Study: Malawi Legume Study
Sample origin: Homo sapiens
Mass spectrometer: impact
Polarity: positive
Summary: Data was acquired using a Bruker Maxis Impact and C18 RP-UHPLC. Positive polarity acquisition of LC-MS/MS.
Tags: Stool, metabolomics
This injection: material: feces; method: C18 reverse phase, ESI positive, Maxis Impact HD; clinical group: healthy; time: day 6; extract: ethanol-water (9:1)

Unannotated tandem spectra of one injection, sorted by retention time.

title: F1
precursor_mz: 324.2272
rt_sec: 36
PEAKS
86.0982 5, 98.9854 5, 121.0640 5, 122.0341 5, 127.1506 6, 137.0583 40
138.0610 4, 143.0275 4, 161.0599 3, 166.0901 14, 194.1073 7, 221.1066 6
236.1258 37, 237.1090 5, 244.9580 6, 245.0801 4, 250.1444 4, 253.1590 5
283.0972 5, 307.2014 16, 308.2146 10, 324.2268 100

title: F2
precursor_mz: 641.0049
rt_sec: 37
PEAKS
175.0785 13, 189.0064 20, 235.9905 13, 266.1024 12, 289.9433 15, 309.0352 16
310.9422 12, 326.0117 15, 329.0114 15, 353.1097 16, 373.9559 15, 381.2535 20
426.2882 15, 435.9632 15, 518.0166 15, 583.0317 15, 601.9636 19, 602.0140 14
623.8005 13, 627.4884 13, 636.7651 17, 641.0062 100

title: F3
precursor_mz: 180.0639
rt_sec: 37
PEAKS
104.9450 7, 108.0795 8, 111.9698 7, 125.9601 5, 133.0778 5, 135.9573 11
138.0671 6, 141.0995 8, 147.0891 8, 152.9942 7, 154.0135 10, 156.0368 7
156.9702 8, 157.1171 8, 157.9765 14, 164.0900 6, 164.9893 6, 180.0626 100

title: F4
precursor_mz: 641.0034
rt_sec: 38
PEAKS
191.9564 20, 232.0404 26, 248.9418 22, 267.0358 24, 289.9507 22, 290.9162 25
322.8589 31, 354.0196 21, 417.9525 25, 493.1010 26, 519.2026 25, 520.9800 21
523.5348 25, 525.9383 32, 526.8878 28, 539.9487 22, 540.0119 25, 582.0109 45
602.0166 100, 619.9847 25, 637.9862 21, 640.9995 98

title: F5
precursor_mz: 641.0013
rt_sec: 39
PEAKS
144.0771 14, 162.9761 21, 183.9626 16, 186.9702 22, 221.9497 17, 246.1071 22
265.0398 16, 269.9836 17, 272.0050 15, 307.0226 17, 307.8096 15, 318.9435 16
354.9961 14, 373.9622 20, 453.9974 18, 518.0046 22, 540.0004 15, 561.9911 14
602.0251 100, 602.8023 17, 622.0278 15, 641.0041 74

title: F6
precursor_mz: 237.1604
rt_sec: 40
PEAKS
107.0498 13, 109.1023 2, 115.0927 3, 120.0824 2, 121.0589 2, 121.0870 2
132.0404 2, 149.0610 6, 177.0181 2, 195.0260 2, 213.9176 2, 214.9691 2
215.0262 2, 220.1323 56, 221.0853 2, 221.1365 6, 221.9443 2, 222.1389 2
229.9973 2, 237.1591 100

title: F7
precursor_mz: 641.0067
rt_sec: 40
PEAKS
97.1009 10, 171.0024 14, 186.0819 11, 187.0815 9, 226.0681 11, 243.9443 13
247.9276 10, 249.9948 10, 275.0420 10, 299.9539 9, 312.9273 12, 333.9464 12
394.9381 12, 401.0207 14, 406.9688 19, 476.7748 11, 511.5946 10, 547.9069 13
582.0178 17, 602.0213 53, 617.9794 13, 641.0077 100

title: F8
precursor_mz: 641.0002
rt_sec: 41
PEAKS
217.1200 26, 243.9415 27, 247.9368 39, 263.0770 27, 264.9568 24, 266.0125 28
285.1398 29, 316.1455 26, 317.9679 28, 319.0195 49, 348.9661 31, 350.9368 25
351.1000 24, 473.0763 27, 478.0370 25, 517.9976 43, 522.9993 26, 597.9697 28
602.0183 100, 622.0255 37, 629.2338 25, 641.0088 59

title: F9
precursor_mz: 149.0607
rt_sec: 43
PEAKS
84.0460 11, 97.0297 9, 102.0529 6, 105.0336 18, 126.9695 6, 130.0513 9
130.0888 13, 131.0898 7, 131.9758 6, 132.0040 5, 139.0239 6, 147.0518 8
149.0591 100

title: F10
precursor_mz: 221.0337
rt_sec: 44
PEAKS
84.0762 9, 117.0712 10, 118.0126 12, 119.0767 9, 120.0191 9, 130.0817 12
131.0774 12, 132.0798 10, 136.0636 12, 140.1418 9, 163.0865 9, 164.9838 11
175.0258 10, 176.0483 9, 176.1070 100, 185.1017 10, 193.0341 8, 203.0150 10
203.0724 12, 211.1429 10, 218.0667 8, 221.0313 39

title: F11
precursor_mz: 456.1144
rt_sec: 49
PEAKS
117.9252 21, 135.9367 12, 152.9714 14, 153.9504 24, 170.9760 20, 171.9586 12
186.9467 17, 188.9841 53, 250.9292 17, 268.9444 51, 284.9142 38, 288.1014 15
290.0538 14, 314.0707 26, 351.0173 44, 352.0215 12, 353.0195 27, 366.9670 13
415.0956 34, 433.0976 100, 434.1057 31, 456.1205 20

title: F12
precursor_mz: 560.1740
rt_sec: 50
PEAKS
83.0861 11, 122.0945 22, 202.0510 100, 203.0541 9, 220.0611 27, 346.0721 5
381.1111 29, 382.1119 5, 383.1112 5, 387.1060 3

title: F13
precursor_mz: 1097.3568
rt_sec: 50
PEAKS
122.0941 6, 197.0960 6, 202.0512 100, 203.0549 8, 220.0620 21, 381.1117 93
382.1160 14, 383.1073 8, 560.1741 67, 561.1779 14, 562.1710 15, 739.2403 19
740.2393 6, 741.2288 5

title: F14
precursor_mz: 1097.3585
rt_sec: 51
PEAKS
122.0950 5, 197.0953 3, 202.0508 100, 203.0540 9, 204.0482 4, 220.0602 23
381.1114 80, 382.1105 11, 383.1086 8, 560.1733 64, 561.1779 13, 562.1741 13
739.2345 13, 740.2395 6, 741.2310 5

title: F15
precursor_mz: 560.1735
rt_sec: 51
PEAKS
83.0847 7, 122.0938 23, 197.0969 3, 202.0505 100, 203.0537 11, 204.0503 3
220.0609 32, 301.1538 4, 346.0685 5, 351.0219 4, 381.1128 33, 382.1167 5

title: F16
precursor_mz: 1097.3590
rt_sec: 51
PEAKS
202.0510 64, 203.0526 4, 204.0469 3, 220.0615 15, 381.1119 66, 382.1153 11
383.1084 7, 560.1746 100, 561.1768 27, 562.1736 15, 739.2387 28, 740.2426 8
741.2294 6

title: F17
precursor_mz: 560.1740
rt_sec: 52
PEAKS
83.0864 10, 122.0947 30, 123.0965 6, 202.0504 100, 203.0509 8, 204.0523 4
220.0600 37, 221.0643 4, 333.9231 5, 346.0723 8, 381.1133 35, 382.1135 5
387.1186 4, 512.0579 3

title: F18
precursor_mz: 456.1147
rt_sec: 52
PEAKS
135.9403 11, 152.9607 33, 153.9475 26, 168.9399 11, 170.9742 47, 171.9582 27
186.1390 11, 188.9848 70, 189.9675 24, 211.9664 12, 250.9346 26, 268.9409 56
286.9594 14, 332.0951 19, 333.0145 14, 350.9934 11, 351.0202 13, 353.0097 14
433.0959 100, 434.1032 12, 451.1129 19, 456.1176 12

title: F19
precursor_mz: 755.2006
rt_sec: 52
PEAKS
100.1126 28, 135.9403 12, 152.9645 15, 170.9756 31, 188.9834 14, 189.9667 7
218.0237 14, 250.9300 18, 268.9397 49, 286.9521 10, 333.0112 10, 350.0399 8
351.0182 39, 432.1174 9, 433.1003 44, 434.1018 9, 512.0681 11, 576.1411 24
585.1414 9, 594.1520 100, 595.1532 30, 596.1499 28

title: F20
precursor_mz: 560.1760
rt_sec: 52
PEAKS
83.0875 8, 122.0940 26, 197.0935 4, 202.0505 100, 203.0549 8, 204.0467 6
220.0612 36, 305.0378 3, 346.0770 6, 381.1128 34, 382.1110 6, 383.1125 6
512.0728 3

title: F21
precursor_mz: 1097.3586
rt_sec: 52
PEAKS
122.0940 4, 202.0513 100, 203.0526 6, 204.0506 5, 220.0641 21, 381.1120 98
382.1143 13, 383.1105 9, 560.1757 77, 561.1774 23, 562.1689 13, 563.1737 4
739.2350 25, 740.2386 9, 741.2360 5

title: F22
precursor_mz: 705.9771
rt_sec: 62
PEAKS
152.0688 6, 187.9616 6, 267.0102 8, 289.1519 9, 300.9950 10, 307.1531 7
394.1200 6, 396.0341 14, 456.0018 7, 479.1258 6, 481.5805 10, 527.0915 6
551.9283 8, 562.0455 7, 602.0272 36, 622.0327 12, 623.0334 11, 641.0087 6
644.0087 100, 644.9875 11, 685.9541 7, 705.9775 64

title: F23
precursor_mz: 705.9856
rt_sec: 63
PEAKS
75.0431 10, 82.9453 9, 84.9606 9, 89.1061 13, 138.0544 8, 186.0734 8
261.9461 9, 310.9997 10, 370.4112 9, 376.9730 9, 579.2217 8, 579.9966 9
602.0306 18, 618.9124 8, 622.0396 25, 622.9930 8, 644.0142 100, 645.0059 20
646.0114 9, 658.6024 8, 671.1143 9, 705.9823 65

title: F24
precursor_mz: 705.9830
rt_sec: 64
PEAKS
83.0261 6, 247.9475 6, 277.0662 6, 296.0238 6, 361.0392 5, 391.2082 6
394.0992 7, 397.7220 6, 450.0027 6, 486.9885 6, 490.5680 7, 550.0444 6
558.1725 5, 587.8197 6, 602.0143 20, 643.1771 6, 644.0137 100, 644.8938 7
645.0179 21, 677.9830 6, 685.9719 7, 705.9775 64

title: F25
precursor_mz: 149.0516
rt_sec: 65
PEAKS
77.0429 45, 84.0469 43, 105.0322 100, 122.0178 68, 124.0166 28, 125.0119 27
128.0261 45, 128.9870 41, 135.0429 65, 138.0509 72

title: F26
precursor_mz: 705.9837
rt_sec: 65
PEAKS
246.9295 6, 264.0181 6, 291.6791 8, 300.8670 6, 357.0703 8, 393.4858 6
435.9873 8, 537.6339 6, 560.8652 11, 567.4440 6, 577.1842 7, 578.0689 6
582.0239 7, 598.0178 7, 602.0237 11, 603.0291 8, 622.9135 6, 635.0964 6
644.0142 100, 645.0332 7, 677.9745 6, 705.9869 33

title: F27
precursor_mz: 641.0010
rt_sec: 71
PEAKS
160.9907 16, 204.9744 27, 267.0789 21, 309.1793 22, 313.9499 14, 337.2158 17
341.9205 14, 393.9586 18, 422.4785 17, 435.9642 16, 457.9924 15, 499.0293 24
502.4721 16, 518.0009 26, 521.9910 17, 582.0291 14, 601.8916 21, 602.0195 72
603.0245 20, 620.3673 20, 637.9869 14, 640.9973 100

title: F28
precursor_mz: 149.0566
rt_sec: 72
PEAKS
86.0975 5, 105.0342 27, 108.9114 3, 111.0204 5, 116.0014 5, 120.9984 8
121.0304 7, 122.0191 15, 126.9659 5, 132.1067 4, 134.0185 6, 149.0603 100

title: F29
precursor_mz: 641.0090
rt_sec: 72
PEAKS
203.1030 19, 229.9549 18, 236.0385 25, 244.9382 19, 247.8498 23, 276.9972 18
326.8760 17, 339.7028 16, 349.0087 19, 351.9579 16, 352.9343 21, 374.8164 17
381.2630 23, 387.2208 15, 417.9755 23, 455.9816 29, 486.5146 24, 559.8058 16
582.0176 27, 601.9432 37, 602.0200 100, 603.0204 15

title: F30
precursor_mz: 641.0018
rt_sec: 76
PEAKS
122.0310 8, 164.0364 7, 181.1214 8, 182.9646 7, 204.1050 8, 224.9809 7
250.9367 7, 267.9425 8, 279.2781 8, 299.9966 6, 300.9604 7, 352.9923 7
366.1241 7, 411.0235 7, 416.4859 7, 537.9884 8, 540.0089 8, 567.0679 7
583.0787 7, 602.0264 34, 622.0197 10, 641.0015 100

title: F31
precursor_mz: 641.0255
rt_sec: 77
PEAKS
126.0570 19, 149.0652 19, 208.9667 19, 227.9228 16, 248.9828 17, 305.0846 15
310.9992 17, 334.9560 17, 392.0523 19, 411.2364 21, 421.0565 25, 435.1678 21
502.9875 17, 518.0022 25, 538.0401 17, 555.8450 15, 555.9402 19, 595.1455 15
602.0229 100, 603.0239 20, 609.3130 18, 620.5756 17

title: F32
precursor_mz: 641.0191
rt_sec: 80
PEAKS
185.9471 31, 203.9736 19, 268.9268 19, 311.9544 18, 358.1588 28, 360.9747 22
380.1470 19, 417.9629 19, 434.8827 23, 497.9833 20, 502.0035 19, 510.0263 22
512.8262 24, 518.0072 49, 519.5035 21, 523.0289 19, 542.0061 25, 579.0049 19
582.0078 41, 602.0252 100, 622.0335 21, 637.9728 21

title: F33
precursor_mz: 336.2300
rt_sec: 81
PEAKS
100.0725 5, 112.1164 5, 114.0932 4, 129.8421 9, 147.0909 5, 155.0804 7
165.0008 7, 186.9764 4, 205.1352 4, 206.1154 45, 238.0172 4, 238.9758 4
240.0030 4, 257.2480 4, 291.2331 4, 300.1763 5, 309.0423 4, 313.1122 8
329.9747 5, 331.2098 6, 334.2282 8, 336.2302 100

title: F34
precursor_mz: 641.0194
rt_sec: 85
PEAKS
149.0613 17, 204.0877 24, 271.9296 20, 312.9422 20, 369.8942 20, 372.2017 33
373.9715 19, 387.2553 18, 404.9079 33, 465.1849 18, 468.0778 30, 521.0544 18
537.9821 24, 539.9905 20, 541.9980 28, 567.6313 22, 569.8860 19, 577.9631 21
582.0311 21, 602.0278 100, 603.0208 30, 617.9986 20

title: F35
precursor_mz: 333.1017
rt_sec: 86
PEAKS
98.9739 6, 107.0552 11, 114.0933 6, 121.0416 6, 134.0668 7, 137.0324 5
149.0597 55, 158.0806 6, 170.0225 7, 171.1487 15, 192.0523 5, 198.0094 6
206.1180 100, 207.1221 8, 227.1479 7, 239.2345 5, 249.0400 5, 277.1945 6
295.1198 5, 305.0290 5, 331.2631 9, 333.1000 9

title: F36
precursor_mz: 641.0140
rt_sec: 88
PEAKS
138.0461 14, 250.9300 16, 307.0037 17, 316.8933 17, 373.2279 14, 393.9644 16
413.9914 17, 452.7608 15, 455.9520 17, 459.9949 14, 492.4798 22, 495.0033 20
521.0077 16, 522.8342 17, 538.0173 17, 540.0328 18, 541.9858 14, 551.2040 14
571.3578 18, 582.0132 24, 602.0146 43, 641.0078 100

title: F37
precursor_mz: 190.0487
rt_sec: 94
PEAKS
97.1030 6, 99.9605 6, 102.9782 6, 116.0473 12, 117.0575 6, 136.0764 5
144.0447 4, 144.1057 11, 149.0167 11, 162.0554 100, 163.0478 6, 166.9741 8
176.0892 9, 190.0518 21

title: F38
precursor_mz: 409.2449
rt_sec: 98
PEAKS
138.0524 10, 195.1079 12, 215.1386 12, 227.0272 10, 231.1210 9, 255.0116 9
260.0485 8, 263.2747 10, 282.0363 19, 304.0573 8, 312.1868 11, 320.0376 10
337.2002 12, 339.2227 16, 340.2193 9, 349.0557 8, 354.9489 8, 357.2398 7
359.2445 12, 364.2033 12, 407.2649 11, 409.2425 100

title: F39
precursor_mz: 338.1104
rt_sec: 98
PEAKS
107.0505 10, 149.0611 8, 171.1453 4, 205.1359 4, 206.1199 95, 206.2291 4
207.1240 9, 264.0196 3, 282.0257 7, 319.2090 3, 336.2305 100, 338.1102 23

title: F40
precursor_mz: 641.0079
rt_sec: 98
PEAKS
147.9487 42, 186.9612 32, 256.0504 33, 270.9871 32, 280.0034 50, 288.9414 41
309.9174 32, 309.9790 41, 320.0974 39, 331.0252 36, 352.9489 38, 393.1003 35
435.1015 32, 516.9689 44, 551.2996 39, 562.0106 71, 585.1567 52, 591.2839 38
602.0149 100, 618.0116 33, 636.4158 32, 637.9783 65

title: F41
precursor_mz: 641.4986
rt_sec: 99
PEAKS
149.0582 15, 167.9985 17, 209.0419 13, 243.9397 25, 248.9124 15, 254.9359 19
277.1206 19, 299.9272 16, 348.2304 18, 376.9798 15, 427.2737 15, 428.4956 15
436.1366 16, 521.9870 15, 540.0212 18, 586.2267 20, 602.0277 100, 602.9962 15
603.5520 15, 622.1932 27, 624.1219 15, 641.5060 96

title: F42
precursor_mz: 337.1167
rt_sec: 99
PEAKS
95.0849 10, 100.0761 14, 140.0665 10, 169.0551 12, 206.1169 100, 207.1174 12
210.0055 10, 218.0091 10, 250.1178 9, 252.0211 12, 271.1361 9, 273.0084 12
273.0688 9, 275.1223 9, 279.9200 11, 282.0218 12, 283.0363 9, 304.6833 9
319.0480 8, 319.1234 9, 320.2129 13, 331.2213 12

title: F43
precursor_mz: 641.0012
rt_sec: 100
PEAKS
169.0108 14, 269.9084 15, 311.9489 17, 323.2296 12, 366.9057 12, 385.1925 13
394.1240 12, 426.5070 14, 455.9972 15, 463.5203 19, 464.9882 12, 473.0298 12
479.1607 16, 500.9848 12, 502.0025 19, 515.1305 22, 518.0006 24, 521.9907 19
602.0161 73, 603.0242 19, 603.7762 17, 641.0071 100

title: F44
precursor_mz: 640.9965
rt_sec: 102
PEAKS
122.0568 16, 122.9726 14, 247.9308 23, 250.0026 14, 250.9915 15, 309.9817 14
343.6644 13, 399.0550 14, 425.2814 18, 436.0264 17, 450.1548 16, 465.2570 13
518.0099 13, 559.6223 13, 582.0225 15, 583.0181 17, 602.0259 52, 603.0316 14
610.3066 14, 622.0340 19, 637.9781 16, 640.9996 100

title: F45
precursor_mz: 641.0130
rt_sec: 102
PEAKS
126.0587 22, 179.0649 12, 208.9954 11, 224.9935 16, 248.9160 13, 285.9617 14
297.9887 13, 323.9914 12, 328.8279 12, 374.0393 11, 435.7339 14, 497.9976 12
534.0103 12, 541.9982 14, 557.1091 12, 579.0210 13, 582.0192 16, 602.0253 50
603.0237 25, 612.8307 12, 624.5846 11, 641.0035 100

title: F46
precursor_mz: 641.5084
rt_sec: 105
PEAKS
162.0786 11, 223.0184 12, 227.9580 12, 280.9745 10, 287.9465 15, 293.9035 13
328.9740 11, 338.2051 11, 366.1013 11, 371.0765 14, 373.9639 10, 386.0297 10
505.1123 25, 516.1624 13, 542.0048 16, 558.5912 17, 598.3804 12, 602.0302 100
603.0220 36, 622.0018 11, 637.9971 14, 641.5020 13

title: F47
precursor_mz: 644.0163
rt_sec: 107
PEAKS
168.0666 3, 201.9754 2, 229.9843 3, 260.9935 2, 269.9344 2, 289.9437 4
296.9188 3, 301.0810 2, 331.9442 5, 349.0117 4, 379.0538 2, 469.8860 3
544.1007 3, 550.2928 2, 562.0088 3, 570.1692 3, 573.4551 3, 584.2159 2
602.0241 11, 641.0084 8, 641.5033 9, 644.0101 100

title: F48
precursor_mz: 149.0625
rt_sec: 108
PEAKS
80.0117 6, 88.0230 6, 89.0226 7, 97.0413 7, 98.9963 5, 103.0386 4
104.0513 7, 105.0373 9, 120.0253 6, 123.0817 6, 130.0862 10, 139.0509 8
139.9841 4, 147.0496 5, 149.0592 100

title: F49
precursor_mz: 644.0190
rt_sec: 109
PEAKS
91.0353 16, 204.0704 17, 210.9180 18, 251.9686 17, 253.9136 20, 256.1344 26
260.0435 21, 312.9193 20, 357.1783 17, 395.4655 17, 411.1579 20, 451.0378 17
455.9934 24, 460.6619 17, 516.5529 17, 567.4908 18, 602.0269 82, 633.0796 17
637.9662 19, 640.9017 17, 640.9985 100, 642.2727 22

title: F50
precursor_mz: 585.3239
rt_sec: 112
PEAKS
143.1170 12, 167.0817 6, 171.1135 17, 186.0656 8, 195.1146 8, 217.1161 39
267.9609 6, 273.1599 7, 287.9409 8, 314.1718 100, 315.1711 7, 326.2158 8
329.9504 9, 404.0362 7, 451.2481 7, 455.9740 6, 473.1566 8, 475.9896 9
490.1993 7, 534.2139 8, 549.2776 6, 585.3316 53

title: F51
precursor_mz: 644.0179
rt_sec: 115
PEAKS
125.9856 2, 126.0533 2, 144.0696 1, 320.3404 1, 393.9743 2, 435.9865 1
455.9799 2, 483.2035 1, 539.2960 2, 540.0256 3, 581.9795 1, 584.7761 1
585.1752 1, 592.0416 1, 602.0137 6, 603.0240 3, 617.9586 2, 622.0341 1
641.0005 17, 641.5106 4, 642.0075 4, 644.0120 100

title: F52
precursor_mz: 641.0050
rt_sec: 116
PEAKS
112.0423 14, 120.0668 15, 180.0602 15, 204.0867 47, 216.1373 15, 227.9506 14
250.1588 14, 315.0056 19, 319.0982 17, 347.0363 23, 391.0611 24, 489.1873 14
538.0521 21, 539.4799 15, 540.0185 25, 576.0174 16, 597.9642 21, 602.0241 75
603.0258 22, 622.0734 16, 635.7277 17, 641.0141 100

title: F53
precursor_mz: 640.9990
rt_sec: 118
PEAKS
126.0577 11, 138.0515 11, 167.0139 15, 204.0871 12, 228.0736 13, 245.9323 11
297.9969 12, 312.1969 12, 373.0771 16, 392.9229 13, 479.1206 10, 485.4653 11
497.9894 12, 534.0614 11, 542.0150 12, 546.9357 11, 563.0316 17, 602.0267 100
603.0274 20, 607.2225 11, 622.0244 15, 641.0012 66

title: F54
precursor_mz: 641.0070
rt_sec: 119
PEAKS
181.0861 10, 205.0885 11, 212.9164 11, 229.0308 11, 243.1013 11, 266.9962 12
292.1071 10, 325.1644 12, 348.7364 10, 360.0459 10, 389.1514 10, 434.4880 14
460.9836 12, 518.0161 14, 557.5731 11, 573.0962 11, 582.0237 17, 594.9897 10
602.0240 56, 603.0230 11, 631.0142 10, 641.0008 100

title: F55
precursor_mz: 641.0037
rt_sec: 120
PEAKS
162.1087 23, 186.0744 22, 187.0820 20, 204.0845 44, 242.9378 20, 246.0023 21
247.9292 26, 291.9474 26, 325.1548 21, 358.1130 26, 382.1229 32, 424.0644 25
448.7837 24, 455.9895 29, 475.2231 22, 511.2563 21, 539.9958 30, 541.9919 22
576.1641 26, 602.0278 100, 619.9716 37, 637.9671 26

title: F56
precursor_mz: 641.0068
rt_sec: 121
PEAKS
207.1355 16, 207.9831 20, 215.0584 14, 234.9531 17, 309.9475 17, 328.0041 30
328.0876 14, 331.2204 16, 351.9610 17, 353.7109 15, 374.8654 16, 415.9644 18
425.4226 14, 430.0564 17, 431.0521 14, 497.9925 16, 517.9971 24, 540.0001 19
567.2908 14, 577.0643 15, 602.0243 73, 641.0018 100

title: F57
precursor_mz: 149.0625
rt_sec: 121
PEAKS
105.0310 15, 120.9680 9, 122.0193 6, 123.9718 10, 131.9982 21, 132.0984 11
134.0441 8, 149.0593 100

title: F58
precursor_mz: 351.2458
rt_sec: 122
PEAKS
107.0486 7, 114.0907 4, 128.1062 12, 149.0605 15, 177.9666 3, 185.1613 6
202.1905 3, 206.1170 100, 207.1204 18, 228.0695 4, 252.1395 3, 277.1906 8
327.6819 4, 332.2302 4, 333.2218 5, 336.1881 3, 349.1770 4, 351.2492 57

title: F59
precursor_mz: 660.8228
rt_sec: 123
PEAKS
103.0423 9, 138.0566 29, 144.0692 18, 168.0602 12, 171.1143 16, 186.0755 64
204.0892 100, 205.0909 9, 217.1198 13, 297.9124 10, 300.1549 11, 354.4006 11
397.2112 19, 405.2050 9, 425.1394 8, 470.4561 9, 541.3919 11, 571.4734 13
583.9709 10, 641.0099 21, 650.0009 8, 658.3715 9

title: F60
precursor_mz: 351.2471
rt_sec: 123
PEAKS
107.0496 5, 128.1069 11, 149.0642 3, 206.1174 100, 207.1183 6, 333.2151 4
351.2442 42

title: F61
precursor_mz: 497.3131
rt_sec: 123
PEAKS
112.1144 8, 129.1395 10, 140.9874 8, 160.0583 6, 215.0698 6, 233.0902 7
256.0424 6, 300.1523 7, 319.1974 6, 349.9638 6, 362.2442 13, 364.2226 6
365.2112 10, 370.2104 6, 376.2426 6, 377.2526 10, 378.2757 8, 389.0484 6
403.1881 6, 455.1170 8, 478.2008 6, 497.3120 100

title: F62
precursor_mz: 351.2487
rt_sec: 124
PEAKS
101.0758 3, 145.1325 8, 149.0585 12, 154.1946 4, 166.0874 4, 185.1618 5
202.1938 4, 206.1174 100, 207.1185 22, 208.1244 5, 230.9809 4, 247.1129 6
277.1946 7, 287.1689 3, 288.9879 4, 289.1427 3, 289.7124 4, 304.0619 3
328.9959 4, 333.2148 5, 339.9581 8, 351.2466 26

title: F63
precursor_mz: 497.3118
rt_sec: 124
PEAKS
84.0476 6, 112.1121 6, 113.0933 7, 129.1379 17, 146.0633 5, 147.0502 5
204.1051 5, 207.1209 5, 220.0857 6, 303.1656 8, 313.2177 6, 361.0110 6
362.2480 5, 377.2519 6, 399.0141 6, 410.0336 5, 438.7202 6, 461.2474 8
481.2779 5, 487.7912 7, 495.2546 6, 497.3096 100
